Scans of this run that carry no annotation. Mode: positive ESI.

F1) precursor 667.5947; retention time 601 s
<peaks>
566.2877:100
551.2760:40
521.2929:30
575.2709:27
594.2711:27
451.2095:25
522.2935:24
465.2338:23
549.2867:22
568.3019:22
422.2425:21
567.2902:21
565.2766:20
226.9525:19
578.2636:19
452.2209:17
503.2535:16
466.2325:16
158.9655:16
421.2420:16
467.2428:16
504.2566:16
</peaks>

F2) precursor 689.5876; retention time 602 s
<peaks>
584.2337:100
565.2780:91
587.2615:89
588.2688:79
589.2757:45
585.2416:35
601.2454:33
615.2504:31
583.2279:30
566.2903:27
573.2487:23
529.2626:22
687.5169:18
501.2240:17
410.4698:16
416.7981:16
657.2658:16
146.0930:15
661.2966:15
549.2855:15
319.2203:14
415.2488:14
</peaks>

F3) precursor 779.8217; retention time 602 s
<peaks>
301.0854:100
185.0393:87
415.1654:86
373.1108:77
497.3072:72
644.3720:66
640.3834:64
569.4423:62
213.7849:54
385.1793:54
777.5584:53
490.8747:52
499.3314:52
610.3616:52
652.3656:52
169.0477:50
621.3706:50
343.1792:49
501.1115:49
777.4731:48
342.3024:47
475.2315:47
</peaks>

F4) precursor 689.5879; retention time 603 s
<peaks>
588.2668:100
587.2638:88
584.2358:85
589.2688:47
529.2570:47
565.2818:40
687.2748:36
573.2457:35
687.4975:30
555.2348:29
687.4341:26
585.2330:25
420.8828:21
515.2386:20
601.2724:19
643.2319:19
614.2382:19
583.2305:18
586.2484:17
618.4570:17
551.2633:17
523.2098:16
</peaks>

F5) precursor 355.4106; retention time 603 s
<peaks>
266.1292:100
138.0370:56
272.0733:48
243.1211:47
277.1414:47
129.0721:45
105.0654:43
313.2936:42
288.9178:41
331.2957:40
159.1183:37
</peaks>

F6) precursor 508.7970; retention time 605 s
<peaks>
461.1516:100
506.3394:91
507.2316:88
150.9719:86
505.3735:82
232.1308:81
463.8776:79
496.7414:79
493.5534:74
226.9456:72
227.1315:72
317.7925:70
500.7364:70
306.8946:68
439.2117:68
139.9934:67
323.1572:67
451.8072:63
270.3163:61
280.8600:61
</peaks>

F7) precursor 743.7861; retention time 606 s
<peaks>
493.2772:100
491.2601:90
337.2363:84
494.2791:70
384.2299:63
730.1862:63
119.0860:61
584.3907:57
253.1630:56
355.2856:56
505.4493:56
570.9044:56
740.6404:54
149.1291:53
173.0943:53
146.9187:52
301.2180:52
675.5897:52
54.9693:51
357.2325:51
449.3741:51
539.2349:51
</peaks>

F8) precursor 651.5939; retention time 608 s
<peaks>
559.2709:100
560.2745:70
649.5431:49
503.2449:39
579.2611:32
587.2659:28
633.3089:28
549.2859:25
588.2678:23
504.2489:22
578.2842:22
473.2338:21
648.5226:19
422.2468:17
649.4294:17
561.2723:17
634.3118:16
505.2475:16
565.2705:16
474.2344:15
460.2190:15
407.2202:14
</peaks>

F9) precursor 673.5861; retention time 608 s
<peaks>
671.4833:100
600.2611:79
588.2635:73
599.2657:69
97.1022:68
287.1613:65
627.2559:64
652.5090:63
222.0118:60
601.2868:60
268.2626:58
417.2783:56
670.5037:56
583.2679:55
559.3914:54
109.1031:53
522.5656:53
375.2693:51
647.5197:51
671.5811:51
321.1824:49
415.2399:49
</peaks>

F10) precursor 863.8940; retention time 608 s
<peaks>
793.4880:100
794.4903:54
545.3021:22
203.0475:22
795.4874:18
491.2576:17
861.5284:12
543.2926:10
673.3511:9
226.9668:9
299.0825:9
860.5408:8
561.3068:8
211.1367:8
848.9473:7
645.5717:7
817.4347:7
47.0588:7
523.3378:7
201.1748:7
277.1212:7
401.2892:7
</peaks>

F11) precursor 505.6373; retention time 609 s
<peaks>
270.3098:100
292.0338:85
502.9073:82
254.1487:77
372.1762:69
425.1474:69
497.9396:69
438.2365:65
440.2257:63
364.3255:62
414.1580:62
503.2733:62
247.1301:60
502.3551:57
255.0791:55
353.0726:55
503.3045:55
503.8002:55
184.8863:54
275.2559:54
462.4065:51
461.3884:48
</peaks>

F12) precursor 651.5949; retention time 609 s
<peaks>
579.2586:100
559.2685:92
633.3104:79
560.2728:64
503.2409:51
580.2642:50
465.2267:45
587.2656:45
649.5317:35
535.2734:31
634.3148:30
561.2801:28
466.2312:25
593.2820:23
473.2265:23
649.4579:21
476.2160:20
504.2496:19
515.2461:19
531.2337:18
565.2512:18
474.2283:18
</peaks>

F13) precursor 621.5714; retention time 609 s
<peaks>
547.2715:100
549.2918:66
548.2674:36
431.2864:25
618.4774:23
619.4387:21
340.3544:21
619.4781:19
549.3448:18
589.2692:18
550.2829:18
405.2585:17
619.3000:17
545.2605:16
361.1572:15
431.3183:15
586.4951:15
434.2383:14
578.2567:14
389.1291:14
462.2634:14
606.4929:14
</peaks>

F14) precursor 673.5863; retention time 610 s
<peaks>
599.2607:100
600.2655:61
584.2424:57
627.2636:55
601.2645:54
573.2477:46
627.3139:46
621.2980:38
537.2323:35
526.7537:34
499.2148:33
370.6614:32
555.2682:32
257.1061:32
357.2840:31
588.2870:31
631.4223:31
238.9747:31
467.9323:30
572.2605:30
655.5237:30
485.2249:29
</peaks>

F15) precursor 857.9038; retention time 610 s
<peaks>
793.4836:100
794.4891:64
687.4060:38
769.4442:31
795.5130:26
491.2600:20
688.3986:16
770.4552:16
815.4609:16
593.3307:15
497.2383:14
543.2903:13
855.5838:13
185.0405:12
544.2984:12
855.5170:12
791.5202:12
521.3167:12
361.2720:10
791.8129:9
839.5105:9
289.1709:9
</peaks>

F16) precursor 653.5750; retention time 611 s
<peaks>
579.2607:100
651.5507:72
651.3196:63
580.2596:57
465.2274:50
503.2427:39
535.2666:37
593.2700:34
560.2706:31
594.2772:25
650.5270:20
581.2676:19
559.2729:18
551.2654:17
633.3067:16
480.2515:14
481.2546:13
587.2769:13
467.2326:13
534.2255:13
536.2709:13
466.2309:12
</peaks>

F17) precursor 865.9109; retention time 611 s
<peaks>
795.5195:100
796.5189:45
794.4947:40
545.3163:36
546.3161:23
797.5161:22
759.5002:20
495.3000:19
497.3124:19
342.1546:18
495.4563:18
677.4482:18
273.1504:17
561.3112:17
794.5790:17
131.0849:16
339.2237:16
697.3351:16
165.0227:16
661.4624:16
833.4970:16
863.5164:16
</peaks>

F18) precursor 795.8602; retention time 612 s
<peaks>
793.4907:100
491.2641:30
567.3112:15
545.3118:14
492.2650:13
184.0766:13
521.2748:10
543.2979:10
792.5164:9
794.2358:9
430.9320:8
183.1185:8
471.3869:8
792.4673:8
376.2029:7
101.0246:7
280.1638:7
502.3234:7
174.0016:7
339.2863:7
613.5015:7
207.0251:7
</peaks>

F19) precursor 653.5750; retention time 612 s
<peaks>
651.5537:100
579.2601:39
465.2292:30
580.2648:19
651.3174:16
466.2340:15
480.2464:15
503.2467:15
650.5291:12
536.2687:11
506.2904:11
263.1249:11
415.2849:11
504.2491:10
559.2691:9
343.2637:9
561.2410:9
565.2540:9
641.6090:8
650.9183:8
149.0904:8
196.0904:8
</peaks>

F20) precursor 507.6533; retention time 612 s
<peaks>
505.4195:100
504.3747:35
505.3491:30
131.0007:29
232.9018:23
243.1158:23
492.3832:22
417.2580:22
226.9518:22
284.7286:22
180.9814:21
476.3987:21
505.2593:21
362.1927:21
438.2286:21
195.1386:20
305.1267:20
504.8106:20
366.0979:19
284.3359:19
474.8235:19
152.8212:18
</peaks>

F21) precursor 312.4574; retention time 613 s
<peaks>
271.1974:100
135.1207:96
293.2187:92
245.9650:86
195.1025:82
228.2307:82
116.1041:80
139.1073:76
158.9600:76
165.1430:71
271.2760:71
</peaks>

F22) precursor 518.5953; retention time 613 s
<peaks>
361.1903:100
473.3191:90
474.3197:56
305.1323:31
306.1296:25
515.3672:22
288.2368:21
417.2507:20
270.3076:20
516.3533:17
238.0745:16
454.3872:16
190.1673:15
362.2023:14
418.2612:14
485.7897:14
335.1790:14
430.9072:14
464.7743:13
217.1877:13
257.1620:13
463.7325:12
</peaks>

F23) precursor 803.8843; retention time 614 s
<peaks>
413.2654:100
677.3873:92
678.3896:39
414.2669:24
301.1396:17
415.2725:16
395.1322:12
801.4854:11
410.4707:8
761.4808:8
337.2758:8
497.3085:8
595.3479:8
639.3630:8
789.4991:8
523.3237:8
524.3222:8
721.4714:8
521.3086:8
597.3145:7
417.3015:7
800.5056:7
</peaks>

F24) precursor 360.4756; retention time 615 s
<peaks>
226.9554:100
214.0649:43
295.1857:37
204.2039:35
247.8575:35
282.1668:35
259.1291:35
358.2454:35
129.0068:33
246.0688:32
158.9632:28
</peaks>

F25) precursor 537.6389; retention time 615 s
<peaks>
496.3011:100
495.3026:75
517.3947:72
463.2672:69
276.9070:67
240.0721:65
472.8024:63
334.8233:60
275.1086:59
301.2127:59
469.3645:59
226.9436:56
318.7951:56
235.0515:52
284.3570:51
206.0507:49
387.3038:49
495.9901:49
197.9681:48
398.3446:48
502.4724:48
523.3046:48
</peaks>

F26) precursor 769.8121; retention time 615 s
<peaks>
491.2596:100
519.2905:69
226.9529:61
520.2906:38
767.5274:37
307.2306:31
517.2725:31
493.2652:31
498.9022:30
587.4806:30
700.5471:30
767.4888:29
492.2683:28
609.4295:27
766.5182:26
517.3248:25
311.2514:23
172.8073:23
519.3252:22
201.1173:21
498.3194:21
223.2001:21
</peaks>

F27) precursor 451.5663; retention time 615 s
<peaks>
413.2644:100
151.0998:84
449.7223:83
430.4215:78
307.1610:76
339.3411:76
414.2611:70
447.1140:68
199.0025:65
161.1306:63
411.7054:63
449.1823:60
449.2510:60
105.9056:59
183.1703:59
248.9489:59
169.0973:57
170.9525:57
270.9330:57
353.1340:57
376.1578:57
299.2543:56
</peaks>

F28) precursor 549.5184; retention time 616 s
<peaks>
447.2205:100
435.2557:98
521.2919:92
461.2289:47
520.2444:47
436.2571:45
434.2355:45
433.2334:39
522.3004:35
262.2502:32
448.2573:32
433.2010:27
523.3031:27
547.2783:23
254.1499:22
547.4181:22
171.0540:22
437.2601:22
547.3992:20
547.3512:20
328.1860:19
392.4824:19
</peaks>

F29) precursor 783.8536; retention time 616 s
<peaks>
451.3740:100
497.3134:51
385.1812:50
781.5023:40
569.3264:37
301.0913:35
452.3821:33
709.4501:31
429.1734:28
696.4398:26
373.1129:25
570.3179:25
158.9639:24
401.1405:23
329.1167:22
568.2383:22
377.2644:22
391.2967:21
513.2615:21
245.0959:20
111.0429:20
226.9488:20
</peaks>

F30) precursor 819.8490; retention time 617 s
<peaks>
816.6645:100
337.2757:79
816.5306:78
480.5178:77
339.2811:75
564.2812:69
221.1157:62
751.5964:58
412.2921:57
282.1541:56
311.2101:56
299.3135:55
784.5450:55
549.2474:54
781.4825:54
480.3578:53
815.5112:53
171.1168:52
95.0898:51
159.0589:51
184.0687:51
155.0143:49
</peaks>

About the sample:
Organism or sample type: Cyanobacteria
Mass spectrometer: maXis
Study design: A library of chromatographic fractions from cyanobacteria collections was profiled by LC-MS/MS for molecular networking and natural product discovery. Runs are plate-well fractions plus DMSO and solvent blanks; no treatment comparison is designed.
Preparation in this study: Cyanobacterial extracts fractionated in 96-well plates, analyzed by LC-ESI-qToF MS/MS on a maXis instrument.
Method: LC-ESI-qToF MS/MS, maXis
Dataset: Cyanobacteria
